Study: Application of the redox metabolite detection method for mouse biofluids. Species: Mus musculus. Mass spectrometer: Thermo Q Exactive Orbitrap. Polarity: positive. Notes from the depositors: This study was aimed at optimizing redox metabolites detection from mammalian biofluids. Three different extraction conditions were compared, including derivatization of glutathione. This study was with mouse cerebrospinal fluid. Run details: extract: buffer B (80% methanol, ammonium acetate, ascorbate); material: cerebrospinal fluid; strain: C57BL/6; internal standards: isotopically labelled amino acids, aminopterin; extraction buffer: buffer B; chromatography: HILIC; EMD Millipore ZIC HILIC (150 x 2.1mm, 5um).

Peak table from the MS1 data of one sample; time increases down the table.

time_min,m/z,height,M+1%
3.89,837.770,3.8e4,-
3.89,156.948,3.8e4,-
3.89,792.705,3.7e4,-
3.89,322.258,3.6e4,-
3.89,170.093,3.3e4,-
3.89,197.128,3.2e4,-
3.89,90.091,3.1e4,-
3.89,196.126,2.7e4,-
3.89,216.979,2.6e4,-
3.89,279.180,2.5e4,-
3.91,821.740,2.8e4,-
3.94,229.199,2.3e4,-
3.96,140.118,5.7e4,-
3.96,291.252,4.6e4,-
3.96,213.087,4.3e4,-
3.96,215.066,4.0e4,-
3.96,290.948,3.4e4,-
3.96,172.141,3.3e4,-
3.96,863.786,3.1e4,-
3.96,271.092,3.0e4,-
3.96,232.081,2.8e4,-
3.99,183.102,2.0e4,-
4.01,612.181,3.7e4,-
4.01,278.024,3.4e4,-
4.01,426.209,3.1e4,-
4.01,225.196,2.9e4,-
4.01,296.035,2.7e4,-
4.01,160.120,2.4e4,-
4.04,834.752,3.8e4,-
4.04,248.076,3.4e4,-
4.04,124.039,3.3e4,-
4.04,795.724,2.8e4,-
4.04,332.005,2.6e4,-
4.04,143.107,2.4e4,-
4.06,136.062,5.3e4,-
4.06,74.099,5.2e4,-
4.06,838.781,4.9e4,-
4.06,190.071,4.1e4,-
4.06,768.704,3.6e4,-
4.09,281.185,4.4e4,-
4.09,933.863,3.3e4,-
4.09,144.175,2.7e4,-
4.11,346.310,3.1e4,-
4.11,164.956,3.0e4,-
4.11,177.055,3.0e4,-
4.11,189.148,2.3e4,-
4.14,304.985,4.2e4,-
4.14,220.182,3.1e4,-
4.14,103.955,3.0e4,-
4.14,289.066,2.5e4,-
4.14,272.258,2.4e4,-
4.14,853.801,2.3e4,-
4.14,157.122,2.3e4,-
4.16,229.081,3.8e4,-
4.16,343.063,3.5e4,-
4.16,740.674,3.2e4,-
4.16,202.068,3.1e4,-
4.16,227.102,3.0e4,-
4.16,892.829,2.6e4,-
4.16,250.092,2.5e4,-
4.16,738.659,2.4e4,-
4.16,351.329,2.4e4,-
4.16,172.141,2.4e4,-
4.16,217.118,2.2e4,-
4.16,169.097,2.0e4,-
4.19,836.768,7.2e4,-
4.19,301.102,4.8e4,-
4.19,393.001,4.3e4,-
4.19,929.833,4.2e4,-
4.19,203.102,3.5e4,-
4.19,890.814,3.2e4,-
4.19,797.739,2.9e4,-
4.19,600.467,2.5e4,-
4.19,109.101,2.4e4,-
4.19,490.400,2.4e4,-
4.19,277.237,2.1e4,-
4.21,231.097,7.0e4,-
4.21,220.081,3.2e4,-
4.21,766.689,2.9e4,-
4.21,329.159,2.3e4,-
4.21,253.081,2.2e4,-
4.24,305.303,4.3e4,-
4.24,654.565,3.8e4,-
4.24,282.982,2.9e4,-
4.24,422.383,2.8e4,-
4.26,906.843,6.4e4,54
4.26,112.050,5.2e4,-
4.26,81.045,3.9e4,-
4.26,195.024,3.7e4,-
4.26,190.050,3.5e4,-
4.26,178.993,3.0e4,-
4.26,448.350,2.9e4,-
4.26,186.185,2.6e4,-
4.26,197.154,2.5e4,-
4.29,242.099,7.1e4,-
4.29,245.026,4.9e4,-
4.29,202.107,4.7e4,-
4.29,160.133,3.9e4,-
4.29,279.180,3.5e4,-
4.29,90.091,2.5e4,-
4.31,240.071,4.0e4,-
4.31,211.169,3.7e4,-
4.31,825.771,3.5e4,-
4.31,115.964,3.2e4,-
4.31,122.060,2.2e4,-
4.34,208.081,6.7e4,-
4.34,511.028,4.7e4,-
4.34,682.596,3.0e4,-
4.34,337.143,2.9e4,-
4.34,809.739,2.8e4,-
4.34,158.173,2.3e4,-
4.34,220.133,2.2e4,-
4.34,226.097,2.0e4,-
4.36,99.055,6.4e4,-
4.36,319.284,3.0e4,-
4.36,278.268,2.8e4,-
4.36,759.220,2.3e4,-
4.36,139.988,1.9e4,-
4.39,120.065,7.3e4,-
4.39,400.305,5.5e4,-
4.39,171.040,4.8e4,-
4.39,203.052,4.7e4,-
4.39,334.338,4.6e4,-
4.39,712.643,4.2e4,-
4.39,510.311,3.7e4,-
4.39,333.299,3.5e4,-
4.39,242.284,3.2e4,-
4.39,193.008,3.1e4,-
4.39,162.099,3.1e4,-
4.39,111.055,3.0e4,-
4.39,126.066,2.9e4,-
4.39,165.113,2.6e4,-
4.39,154.086,2.1e4,-
4.41,221.059,3.5e4,-
4.41,612.181,2.7e4,-
4.41,74.060,2.7e4,-
4.41,483.408,2.3e4,-
4.44,247.226,3.1e4,-
4.44,782.720,2.8e4,-
4.44,107.060,2.8e4,-
4.44,169.086,2.6e4,-
4.44,354.102,2.4e4,-
4.47,144.079,2.9e4,-
4.49,173.153,3.4e4,-
4.49,880.825,3.2e4,-
4.49,165.088,2.9e4,-
4.49,256.175,2.7e4,-
4.49,278.247,2.0e4,-
4.52,214.253,4.0e4,-
4.52,201.039,3.3e4,-
4.52,866.811,2.2e4,-
4.54,153.127,3.3e4,-
4.54,122.060,2.5e4,-
4.54,223.063,2.1e4,-
4.54,629.553,2.0e4,-
4.57,205.137,3.7e4,-
4.57,183.101,2.6e4,-
4.57,126.019,2.6e4,-
4.57,156.991,2.5e4,-
4.59,237.169,3.7e4,-
4.59,410.186,3.7e4,-
4.59,156.077,2.7e4,-
4.59,118.068,2.6e4,-
4.59,112.087,2.6e4,-
4.59,332.005,2.4e4,-
4.59,792.705,2.3e4,-
4.59,180.159,2.2e4,-
4.62,185.103,7.8e4,-
4.62,167.045,7.2e4,-
4.62,169.061,3.9e4,-
4.62,355.284,3.2e4,-
4.62,752.513,3.2e4,-
4.62,173.201,3.1e4,-
4.62,158.045,3.0e4,-
4.62,193.159,2.7e4,-
4.62,234.149,2.3e4,-
4.62,116.070,2.2e4,-
4.64,449.293,4.1e4,-
4.64,300.201,2.5e4,-
4.64,214.118,2.2e4,-
4.67,137.034,6.2e4,-
4.67,416.110,3.1e4,-
4.67,139.075,2.9e4,-
4.67,142.086,2.7e4,-
4.67,138.055,2.4e4,-
4.67,107.070,2.3e4,-
4.69,211.169,3.5e4,-
4.69,354.123,3.0e4,-
4.69,212.055,2.7e4,-
4.69,185.117,2.6e4,-
4.69,490.400,1.9e4,-
4.72,186.076,5.6e4,-
4.72,155.045,5.0e4,-
4.72,432.237,4.8e4,-
4.72,422.337,4.2e4,-
4.72,166.134,2.1e4,-
4.74,166.072,3.9e4,-
4.74,227.125,3.5e4,-
4.74,252.123,3.1e4,-
4.74,182.165,2.5e4,-
4.74,183.138,2.5e4,-
4.74,422.383,2.4e4,-
4.74,759.220,2.3e4,-
4.74,821.739,2.3e4,-
4.74,115.086,2.0e4,-
4.77,171.029,6.4e4,-
4.77,218.138,4.6e4,-
4.77,136.048,3.2e4,-
4.77,123.080,2.4e4,-
4.77,166.107,2.4e4,-
4.77,445.119,2.1e4,-
4.79,248.014,5.6e4,-
4.79,158.190,2.7e4,-
4.79,225.196,2.3e4,-
4.82,74.098,6.5e4,-
4.82,277.237,3.0e4,-
4.82,143.040,2.5e4,-
4.82,355.224,2.1e4,-
4.82,154.134,1.8e4,-
4.82,247.092,1.8e4,-
4.84,141.066,7.1e4,-
4.84,242.222,6.8e4,-
4.84,284.331,4.6e4,-
4.84,146.117,3.5e4,-
4.84,200.064,3.2e4,-
4.84,329.159,3.2e4,-
4.84,165.113,3.1e4,-
4.84,187.071,2.8e4,-
4.84,227.175,2.8e4,-
4.84,196.126,2.7e4,-
4.84,272.258,2.7e4,-
4.84,168.138,2.5e4,-
4.84,880.825,2.5e4,-
4.84,127.112,2.3e4,-
4.84,322.910,2.3e4,-
4.84,132.065,2.2e4,-
4.87,220.077,7.4e4,-
4.87,232.129,4.6e4,-
4.87,266.024,4.3e4,-
4.87,149.060,3.8e4,-
4.87,306.300,3.6e4,-
4.87,143.107,3.1e4,-
4.87,103.955,3.1e4,-
4.87,176.106,2.7e4,-
4.87,210.050,2.6e4,-
4.87,261.108,2.3e4,-
4.87,193.083,2.3e4,-
4.89,111.081,5.0e4,-
4.89,376.305,3.0e4,-
4.89,256.175,2.8e4,-
4.89,372.318,2.5e4,-
4.89,187.108,2.5e4,-
4.92,535.264,3.3e4,-
4.92,181.053,3.1e4,-
4.92,319.284,2.8e4,-
4.92,198.112,2.6e4,-
4.92,140.082,2.3e4,-
4.94,202.090,7.2e4,-
4.94,165.066,3.5e4,-
4.94,304.205,2.7e4,-
4.94,260.069,2.5e4,-
4.94,203.143,1.8e4,-
4.97,140.079,3.6e4,-
4.97,275.258,3.6e4,-
4.97,183.138,1.9e4,-
4.99,118.086,6.1e4,-
4.99,360.977,4.1e4,-
4.99,282.118,4.0e4,-
4.99,358.201,3.9e4,-
4.99,154.097,2.7e4,-
4.99,114.055,2.6e4,-
4.99,123.080,2.3e4,-
5.02,432.105,4.0e4,-
5.02,236.059,3.2e4,-
5.02,139.098,2.8e4,-
5.02,229.199,2.5e4,-
5.04,352.123,3.3e4,-
5.04,227.102,3.0e4,-
5.04,183.102,2.8e4,-
5.04,332.999,2.7e4,-
5.04,242.284,2.4e4,-
5.04,343.113,2.2e4,-
5.04,288.253,2.2e4,-
5.07,477.397,3.1e4,-
5.07,285.200,2.6e4,-
5.07,149.013,2.1e4,-
5.07,128.071,2.1e4,-
5.07,153.066,2.1e4,-
5.09,189.073,6.7e4,-
5.09,229.154,6.2e4,-
5.09,74.099,4.4e4,-
5.09,621.439,4.3e4,-
5.09,251.046,4.0e4,-
5.09,252.071,3.7e4,-
5.09,273.253,3.6e4,-
5.09,144.175,3.2e4,-
5.09,317.149,3.1e4,-
5.09,336.105,2.8e4,-
5.09,246.060,2.8e4,-
5.09,277.179,2.6e4,-
5.09,929.833,2.4e4,-
5.09,212.164,2.1e4,-
5.09,115.964,2.1e4,-
5.12,404.235,4.0e4,-
5.12,203.103,3.5e4,-
5.12,173.119,3.2e4,-
5.12,229.086,2.6e4,-
5.12,131.085,2.6e4,-
5.12,682.597,2.4e4,-
5.12,197.154,2.4e4,-
5.12,395.355,2.2e4,-
5.14,685.201,3.2e4,-
5.14,388.342,2.1e4,-
5.14,263.110,2.0e4,-
5.14,490.400,2.0e4,-
5.17,252.159,3.0e4,-
5.17,109.101,2.4e4,-
5.17,329.159,2.3e4,-
5.17,224.016,1.9e4,-
5.19,708.486,6.0e4,-
5.19,665.465,4.6e4,-
5.19,752.513,3.4e4,-
5.19,74.098,3.4e4,-
5.19,527.434,2.7e4,-
5.19,234.149,2.5e4,-
5.19,158.190,2.5e4,-
5.19,712.642,2.2e4,-
5.19,352.305,2.0e4,-
5.22,184.024,6.5e4,-
5.22,221.998,3.2e4,-
5.22,223.082,3.1e4,-
5.22,207.959,2.2e4,-
5.22,180.102,1.9e4,-
5.22,200.968,1.6e4,-
5.24,200.201,2.5e4,-
5.24,228.098,2.3e4,-
5.24,140.107,1.6e4,-
5.27,182.104,4.5e4,-
5.27,201.048,3.5e4,-
5.27,293.195,2.5e4,-
5.29,159.028,5.1e4,-
5.29,296.043,4.8e4,-
5.29,118.050,4.2e4,-
5.29,209.013,3.6e4,-
5.29,122.096,2.7e4,-
5.29,160.120,2.7e4,-
5.29,168.138,2.6e4,-
5.29,142.086,2.4e4,-
5.29,248.076,2.1e4,-
5.29,156.102,1.8e4,-
5.35,247.092,6.9e4,-
5.35,280.162,3.0e4,-
5.35,152.082,2.3e4,-
5.37,118.065,2.3e4,-
5.37,185.154,2.3e4,-
5.37,154.086,2.0e4,-
5.37,223.096,2.0e4,-
5.40,332.005,2.7e4,-
5.40,411.178,1.9e4,-
5.40,154.123,1.8e4,-
5.42,223.063,2.1e4,-
5.45,74.098,7.3e4,-
5.45,330.079,6.4e4,-
5.45,155.081,6.1e4,-
5.45,444.308,4.7e4,-
5.45,616.477,3.9e4,-
5.45,117.139,3.8e4,-
5.45,240.180,3.7e4,-
5.45,422.383,3.7e4,-
5.45,121.072,3.2e4,-
5.45,212.212,2.9e4,-
5.45,217.118,2.5e4,-
5.45,796.735,2.4e4,-
5.45,540.447,2.4e4,-
5.45,238.180,2.0e4,-
5.45,120.081,2.0e4,-
5.45,436.304,1.5e4,-
5.47,151.048,7.6e4,-
5.47,251.070,2.8e4,-
5.47,425.287,2.7e4,-
5.47,242.284,2.6e4,-
5.47,165.113,2.3e4,-
5.47,278.247,2.0e4,-
5.47,316.188,2.0e4,-
5.47,344.227,1.8e4,-
5.50,223.075,2.5e4,-
5.50,128.071,2.0e4,-
5.52,308.097,7.3e4,-
5.52,165.062,3.4e4,-
5.52,181.040,2.4e4,-
5.52,185.117,2.1e4,-
5.52,832.238,1.8e4,-
5.52,72.081,1.8e4,-
5.55,262.165,3.5e4,-
5.55,107.967,2.2e4,-
5.55,164.136,1.8e4,-
5.57,439.382,2.6e4,-
5.57,413.265,2.6e4,-
5.57,75.093,2.3e4,-
5.57,249.206,2.3e4,-
